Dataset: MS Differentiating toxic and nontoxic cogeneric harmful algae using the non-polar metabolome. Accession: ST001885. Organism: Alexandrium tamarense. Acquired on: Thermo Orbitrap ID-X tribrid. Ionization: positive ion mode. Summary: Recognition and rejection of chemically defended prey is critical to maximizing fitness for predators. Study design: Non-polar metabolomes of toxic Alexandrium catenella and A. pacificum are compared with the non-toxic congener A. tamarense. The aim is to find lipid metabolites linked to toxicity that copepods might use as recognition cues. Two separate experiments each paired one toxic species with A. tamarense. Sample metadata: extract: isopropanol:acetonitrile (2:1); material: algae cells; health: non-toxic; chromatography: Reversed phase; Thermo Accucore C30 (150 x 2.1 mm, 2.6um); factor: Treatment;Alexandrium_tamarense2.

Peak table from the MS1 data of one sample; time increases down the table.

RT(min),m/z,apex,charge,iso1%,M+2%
4.65,797.589,7.3e5,1,54,-
4.66,806.614,2.9e6,1,52,15
4.66,784.588,1.3e6,1,59,-
4.67,762.624,1.0e6,1,64,15
4.67,761.512,9.7e5,-,-,-
4.67,753.486,7.4e5,1,33,-
4.67,1004.755,7.1e5,1,78,19
4.68,637.480,1.3e6,1,48,9
4.68,934.677,1.1e6,1,62,-
4.68,660.556,9.4e5,-,-,-
4.68,958.677,1.4e6,1,62,24
4.68,704.523,8.9e5,1,43,-
4.68,1028.755,8.8e5,1,87,34
4.69,550.629,2.3e6,1,48,8
4.69,707.703,2.1e6,1,48,13
4.70,626.512,2.4e6,1,33,8
4.72,1047.878,4.4e6,1,75,26
4.72,949.605,2.2e6,1,45,21
4.72,530.478,1.8e6,1,39,-
4.72,749.677,1.7e6,1,46,-
4.73,495.441,9.9e5,1,27,-
4.74,607.491,1.0e6,1,42,-
4.74,987.904,7.3e5,1,62,-
4.75,775.693,1.6e6,1,57,15
4.75,602.481,1.5e6,1,38,-
4.75,475.460,1.3e6,1,31,-
4.75,542.589,1.3e6,-,-,-
4.75,647.539,7.2e5,1,45,-
4.76,780.575,2.5e6,1,40,9
4.76,1123.909,1.3e6,1,69,26
4.76,689.586,7.8e5,1,46,-
4.77,497.515,8.3e5,1,51,-
4.78,498.536,4.0e6,1,29,8
4.78,843.755,1.8e6,1,70,-
4.78,898.656,7.7e5,1,57,-
4.78,993.053,7.1e5,1,88,-
4.79,806.591,5.0e6,1,50,14
4.79,1041.953,3.6e6,1,59,25
4.79,772.594,3.0e6,1,60,17
4.79,1117.985,2.9e6,1,76,33
4.79,589.483,2.7e6,1,49,9
4.79,634.541,2.0e6,1,39,11
4.79,665.514,1.9e6,1,46,15
4.79,571.472,1.5e6,1,49,-
4.79,526.567,1.1e6,1,48,-
4.79,716.583,9.6e5,1,62,-
4.79,1063.935,8.4e5,1,84,-
4.79,830.651,7.5e5,1,70,-
4.79,777.549,7.1e5,1,62,-
4.80,688.551,5.2e6,1,43,11
4.80,1275.972,2.0e6,1,83,38
4.80,337.274,1.2e6,1,25,-
4.80,693.507,1.0e6,1,50,-
4.80,647.503,7.9e5,1,43,-
4.80,1199.940,2.1e6,1,89,33
4.80,313.274,9.6e5,1,21,-
4.80,703.470,8.2e5,1,49,-
4.81,711.575,2.7e6,-,-,-
4.81,618.509,1.5e6,1,28,-
4.82,566.598,2.9e6,1,30,-
4.82,1268.956,1.7e6,1,86,38
4.83,1225.956,1.7e6,1,106,45
4.83,1344.987,1.6e6,1,98,53
4.84,747.662,4.9e6,1,51,18
4.84,615.498,2.2e6,1,42,-
4.84,1141.940,1.9e6,1,101,35
4.84,949.605,1.2e6,-,-,-
4.84,1301.987,9.0e5,1,70,46
4.85,736.543,3.5e6,1,51,11
4.85,660.556,3.2e6,1,40,9
4.85,580.614,1.2e6,1,47,-
4.85,597.488,1.0e6,1,52,-
4.85,840.587,9.0e5,1,67,-
4.86,1427.021,3.4e6,1,108,54
4.86,1294.971,3.0e6,1,98,41
4.86,685.436,1.3e6,1,60,-
4.86,707.491,1.0e6,-,-,-
4.87,1370.958,2.6e6,1,91,42
4.87,1251.971,2.1e6,1,95,43
4.87,1299.927,8.2e5,1,97,52
4.88,702.567,1.8e6,1,41,18
4.88,813.585,1.6e6,1,54,18
4.90,926.687,7.5e5,1,64,24
4.91,763.527,2.0e6,1,57,17
4.91,786.603,1.8e6,1,67,14
4.91,856.609,8.8e5,1,61,18
4.92,732.556,3.8e6,1,53,17
4.92,1030.771,1.0e6,1,54,-
4.92,586.483,8.2e5,1,44,-
4.92,614.514,7.6e5,-,-,-
4.92,737.512,7.6e5,1,50,14
4.93,589.502,3.6e6,1,19,-
4.93,960.692,9.5e5,1,72,-
4.93,628.551,7.9e5,-,-,-
4.94,565.423,2.8e6,1,34,7
4.94,255.174,9.6e5,1,21,-
4.95,588.520,1.4e6,1,37,-
4.95,633.507,1.1e6,1,42,-
4.95,593.475,1.0e6,1,31,-
4.95,778.560,9.7e5,1,47,-
4.96,644.525,2.0e6,1,43,11
4.96,478.389,1.2e6,1,32,-
4.96,984.692,1.1e6,1,72,25
4.96,1054.771,8.3e5,1,100,23
4.96,694.541,8.3e5,1,45,-
4.97,587.465,4.2e6,1,39,8
4.97,780.575,1.4e6,1,44,10
4.97,1151.940,9.7e5,1,81,38
4.98,436.342,1.3e6,1,29,-
4.99,547.472,7.5e5,-,-,-
5.00,804.575,1.5e6,1,46,-
5.00,907.713,9.2e5,1,76,24
5.00,670.541,9.0e5,1,51,-
5.01,770.651,4.5e6,1,54,11
5.01,479.493,3.3e6,1,32,5
5.01,684.547,3.0e6,-,-,-
5.01,747.661,2.0e6,1,58,13
5.01,566.598,1.8e6,1,38,10
5.01,786.646,1.2e6,1,48,16
5.01,580.614,9.9e5,1,41,-
5.01,789.564,9.9e5,1,40,-
5.01,811.546,9.6e5,1,41,-
5.01,617.550,8.2e5,1,62,-
5.01,639.498,8.1e5,1,39,-
5.02,687.496,5.0e6,1,47,9
5.02,710.572,2.9e6,1,47,13
5.06,732.556,3.6e6,1,48,15
5.06,1275.971,9.3e5,1,103,-
5.07,622.541,1.3e6,1,40,-
5.07,880.609,1.0e6,1,64,21
5.08,1251.971,2.9e6,1,98,41
5.08,313.274,1.8e6,1,23,-
5.08,692.619,1.6e6,1,44,11
5.08,706.635,1.3e6,1,45,-
5.08,597.488,1.2e6,1,45,-
5.08,255.174,9.8e5,1,23,-
5.08,650.572,8.4e5,1,51,-
5.08,640.566,7.3e5,-,-,-
5.09,630.546,4.4e6,1,43,-
5.09,684.556,3.4e6,1,50,13
5.09,615.498,3.1e6,1,43,-
5.09,644.561,1.8e6,1,45,13
5.09,628.551,1.4e6,1,38,-
5.09,774.601,7.1e5,1,56,14
5.10,832.609,1.6e6,1,54,-
5.10,902.687,7.7e5,1,66,24
5.11,928.724,7.9e5,1,50,-
5.11,492.405,7.3e5,1,40,-
5.14,936.692,1.4e6,1,67,-
5.14,1006.771,1.4e6,1,64,24
5.14,566.514,1.0e6,1,36,-
5.14,1277.986,8.5e5,1,82,47
5.14,1020.786,7.2e5,1,77,24
5.14,663.496,3.5e6,1,54,11
5.14,735.661,2.6e6,1,57,12
5.14,686.572,1.9e6,1,51,-
5.14,964.723,1.0e6,1,63,-
5.16,684.203,2.4e6,1,45,33
5.17,703.602,2.7e6,1,39,5
5.17,717.618,1.7e6,1,45,11
5.18,616.497,3.0e6,1,47,7
5.18,661.555,1.8e6,1,50,7
5.18,693.578,1.3e6,1,50,15
5.19,761.677,2.7e6,1,55,12
5.19,789.543,1.7e6,1,52,20
5.19,812.619,1.6e6,1,60,-
5.20,582.509,9.6e5,1,39,-
5.20,729.618,7.5e5,1,72,-
5.21,1070.802,1.3e6,1,70,31
5.21,952.702,1.3e6,1,79,27
5.21,1014.739,1.2e6,1,78,30
5.21,966.718,1.1e6,1,60,28
5.21,910.656,9.5e5,1,55,26
5.22,1056.786,1.7e6,1,79,26
5.22,629.523,8.0e5,1,39,-
5.23,882.624,2.2e6,1,66,22
5.23,741.575,1.6e6,1,43,-
5.23,678.614,1.5e6,1,48,-
5.23,642.513,1.4e6,-,-,-
5.23,720.661,8.1e5,1,27,-
5.24,986.708,3.6e6,1,65,17
5.24,655.539,2.0e6,1,44,20
5.24,624.640,1.2e6,1,46,-
5.24,638.656,9.8e5,1,43,-
5.24,574.491,7.3e5,-,-,-
5.25,566.514,1.8e6,1,43,-
5.25,607.541,1.6e6,-,-,-
5.25,794.590,1.3e6,1,36,-
5.25,636.556,5.0e6,1,41,7
5.25,537.535,3.7e6,1,35,-
5.25,538.483,3.2e6,1,43,-
5.25,521.456,3.0e6,1,29,-
5.25,629.454,1.5e6,1,40,-
5.25,1010.708,1.4e6,1,67,23
5.25,293.248,1.4e6,1,20,-
5.25,832.609,7.7e5,1,40,-
5.26,239.179,3.3e6,1,22,-
5.26,1199.016,2.3e6,1,96,43
5.26,313.274,2.0e6,1,24,-
5.26,335.258,1.9e6,1,29,-
5.27,257.190,4.4e6,1,21,-
5.27,567.438,2.4e6,1,46,10
5.27,588.499,1.2e6,-,-,-
5.27,681.468,9.0e5,1,42,-
5.27,652.532,7.2e5,1,37,-
5.28,893.528,9.0e5,-,-,-
5.29,792.575,4.2e6,1,49,22
5.29,624.556,2.1e6,1,38,-
5.29,799.605,1.7e6,-,-,-
5.30,780.578,9.5e5,1,51,-
5.30,1500.029,8.6e5,1,112,70
5.31,659.572,4.6e6,1,37,9
5.31,908.530,4.2e6,-,-,-
5.31,912.539,2.5e6,1,37,13
5.31,532.439,1.8e6,1,30,-
5.31,1522.011,1.1e6,1,120,59
5.31,704.630,1.1e6,1,67,-
5.31,515.413,9.0e5,-,-,-
5.32,996.643,4.8e6,1,76,27
5.32,639.496,3.4e6,1,45,12
5.32,1088.834,2.2e6,1,80,31
5.32,931.520,2.0e6,1,64,24
5.32,1229.987,1.7e6,1,88,36
5.32,617.514,1.1e6,1,39,-
5.32,681.554,9.1e5,1,62,-
5.32,746.677,8.6e5,1,44,21
5.32,599.504,7.5e5,1,40,-
5.33,1010.658,2.0e6,1,81,30
5.33,732.578,1.0e6,1,66,12
5.33,560.471,8.5e5,1,50,-
5.33,662.572,8.1e5,1,59,-
5.35,1253.987,9.0e5,1,64,44
5.36,646.577,2.8e6,1,39,12
5.36,765.543,9.1e5,1,50,-
5.36,589.494,7.6e5,1,29,-
5.36,1280.003,7.3e5,1,100,-
5.37,564.535,1.2e6,1,46,-
5.37,788.619,8.9e5,1,46,-
5.37,627.640,8.5e5,-,-,-
5.37,613.624,1.5e6,1,51,-
5.38,735.661,1.6e6,1,53,-
5.38,1189.008,9.1e5,1,54,-
5.38,949.674,7.4e5,-,-,-
5.38,731.484,7.1e5,1,48,-
5.39,679.470,1.8e6,1,43,-
5.39,1202.990,1.4e6,1,102,30
5.39,685.551,1.3e6,-,-,-
5.39,735.734,1.0e6,-,-,-
5.39,924.692,8.8e5,1,58,-
5.39,720.597,8.6e5,-,-,-
5.39,776.583,7.6e5,1,77,-
5.40,311.237,1.5e6,1,27,-
5.40,742.635,7.6e5,1,40,-
5.40,293.226,7.5e5,-,-,-
5.41,748.594,8.0e5,1,36,-
5.42,1307.012,1.6e6,1,24,-
5.42,173.449,1.1e6,-,-,-
5.42,962.708,1.0e6,1,76,-
5.42,948.671,9.4e5,-,-,-
5.42,924.525,8.9e5,-,-,-
5.42,1566.040,7.6e5,1,114,-
5.43,632.525,3.4e6,1,42,10
5.43,385.274,2.5e6,1,25,-
5.43,907.522,1.0e6,-,-,-
5.44,702.547,9.1e5,1,65,-
5.45,782.593,4.7e6,1,66,16
5.45,1325.063,3.4e6,1,92,44
5.45,800.604,1.6e6,1,42,-
5.45,852.671,1.3e6,1,38,-
5.45,936.692,7.8e5,1,87,-
5.46,1330.018,5.1e6,1,89,49
5.47,891.527,4.4e6,1,75,23
5.47,693.614,2.1e6,1,49,-
5.47,779.565,1.3e6,1,61,-
5.47,950.687,1.2e6,1,69,-
5.47,866.687,7.2e5,1,61,-
5.48,339.289,4.7e6,1,26,-
5.48,649.519,3.2e6,1,42,-
5.48,711.567,1.4e6,-,-,-
5.48,719.630,1.3e6,1,51,-
5.48,1351.078,2.3e6,1,87,43
5.48,452.483,9.2e5,1,38,-
5.48,173.449,8.9e5,-,-,-
5.48,1024.674,8.7e5,-,-,-
5.48,764.640,7.2e5,-,-,-
5.49,1356.034,4.5e6,1,85,46
5.49,1012.724,3.7e6,1,57,20
5.49,886.677,2.7e6,1,57,20
5.49,705.486,1.5e6,1,40,-
5.49,956.755,9.9e5,1,67,-
5.49,1096.817,9.3e5,-,-,-
5.49,970.771,7.2e5,-,-,-
5.50,1082.802,1.6e6,1,64,30
5.51,814.632,8.4e5,1,51,-
5.52,593.456,3.7e6,1,40,10
5.52,1482.081,1.0e6,1,101,58
5.53,910.677,1.1e6,1,52,-
5.53,1040.755,7.4e5,1,77,-
5.53,638.514,7.3e5,1,41,-
5.54,792.575,2.2e6,1,63,27
5.55,436.342,1.0e6,-,-,-
5.55,602.536,7.9e5,-,-,-
5.56,478.389,1.3e6,1,34,-
5.57,616.530,3.0e6,1,41,10
5.57,589.502,1.4e6,1,23,-
5.58,733.609,2.2e6,1,45,11
5.58,840.573,8.2e5,1,54,16
5.59,1010.658,1.9e6,1,71,22
5.59,945.535,1.1e6,1,74,-
5.59,923.553,5.1e6,1,70,18
5.59,1024.674,8.6e5,1,63,24
5.60,558.509,4.7e6,1,37,7
5.60,523.472,1.5e6,1,39,-
5.60,1098.985,1.3e6,1,77,30
5.61,635.522,1.1e6,1,33,-
5.62,630.567,7.7e5,1,61,-
5.64,1129.956,4.0e6,1,75,31
5.64,1125.000,1.0e6,1,95,36
5.65,339.289,7.5e5,1,17,-
5.65,824.661,7.2e5,1,38,-
5.66,588.499,3.6e6,-,-,-
5.66,483.516,1.7e6,-,-,-
5.66,638.572,7.3e5,1,47,-
5.66,1497.170,7.1e5,1,115,60
5.67,549.488,3.4e6,1,40,9
5.67,315.232,3.2e6,1,26,-
5.67,285.242,9.4e5,-,-,-
5.68,1151.016,1.4e6,1,105,41
5.69,832.606,1.4e6,1,49,17
5.69,1069.982,7.6e5,1,64,-
5.70,1048.000,1.3e6,1,80,35
5.70,526.567,1.2e6,-,-,-
5.70,778.598,1.2e6,1,60,-
5.70,673.588,7.6e5,-,-,-
5.71,693.614,1.3e6,1,39,-
5.71,715.527,3.1e6,1,49,10
5.71,507.525,2.9e6,1,29,-
5.71,962.011,1.6e6,1,57,27
5.71,1205.987,1.2e6,1,70,53
5.71,738.603,1.2e6,1,60,-
5.71,826.619,8.3e5,1,54,-
5.71,871.787,7.7e5,1,61,-
5.72,988.724,3.4e6,1,69,21
5.72,639.496,3.3e6,1,41,8
5.72,1232.002,1.3e6,1,73,46
5.72,1072.818,1.2e6,1,93,32
5.72,594.630,8.4e5,1,52,-
5.73,1058.802,2.1e6,1,66,31
5.73,755.591,1.9e6,1,44,14
5.73,688.588,1.7e6,1,56,9
5.73,643.530,1.2e6,1,43,-
5.73,497.457,1.2e6,1,30,-
5.73,758.593,1.1e6,1,52,-
5.73,849.517,1.0e6,1,76,-
5.73,1016.755,9.7e5,1,77,25
5.73,564.499,8.8e5,-,-,-
5.73,1420.050,8.3e5,1,75,62
5.73,1282.018,7.1e5,1,71,63
5.74,733.609,3.2e6,1,54,16
5.74,766.577,1.7e6,1,65,-
5.74,778.667,9.5e5,1,40,-
5.75,907.522,3.6e6,1,71,22
5.75,942.549,2.1e6,1,42,13
5.76,658.577,1.5e6,1,47,-
5.76,784.609,7.2e5,1,41,-
5.77,1026.653,4.3e6,1,79,26
5.77,1040.669,3.0e6,1,87,26
5.77,961.530,1.5e6,1,74,27
5.77,627.535,1.2e6,1,35,-
5.78,686.572,4.7e6,1,46,11
5.78,938.541,2.6e6,-,-,-
5.78,291.232,1.5e6,1,20,-
5.78,707.594,1.4e6,1,51,-
5.78,592.530,1.3e6,1,43,-
5.80,1038.739,3.5e6,1,74,25
5.81,1108.817,3.6e6,1,74,29
5.81,1122.833,2.3e6,1,83,33
5.81,1066.771,2.1e6,1,73,29
5.81,762.603,1.0e6,1,53,17
5.81,1043.695,8.1e5,1,55,26
5.82,812.619,1.6e6,1,57,16
5.82,566.551,8.9e5,1,40,-
5.82,1276.044,7.2e5,1,115,43
5.83,806.591,8.1e5,1,54,-
5.85,758.222,2.3e6,1,61,36
5.85,624.593,1.3e6,1,44,10
5.86,540.499,3.9e6,1,35,8
5.86,614.514,3.2e6,1,44,11
5.86,616.551,1.5e6,1,43,8
5.86,1242.023,9.9e5,1,88,40
5.87,610.577,3.0e6,1,43,10
5.87,545.454,2.3e6,1,34,6
5.87,295.263,1.6e6,1,24,-
5.87,575.503,1.3e6,1,41,10
5.87,638.572,1.1e6,1,44,-
5.87,341.248,9.0e5,1,22,-
5.88,1208.003,1.8e6,1,104,37
5.89,507.525,8.0e5,1,44,-
5.90,436.342,1.6e6,-,-,-
5.93,641.512,7.8e5,1,41,-
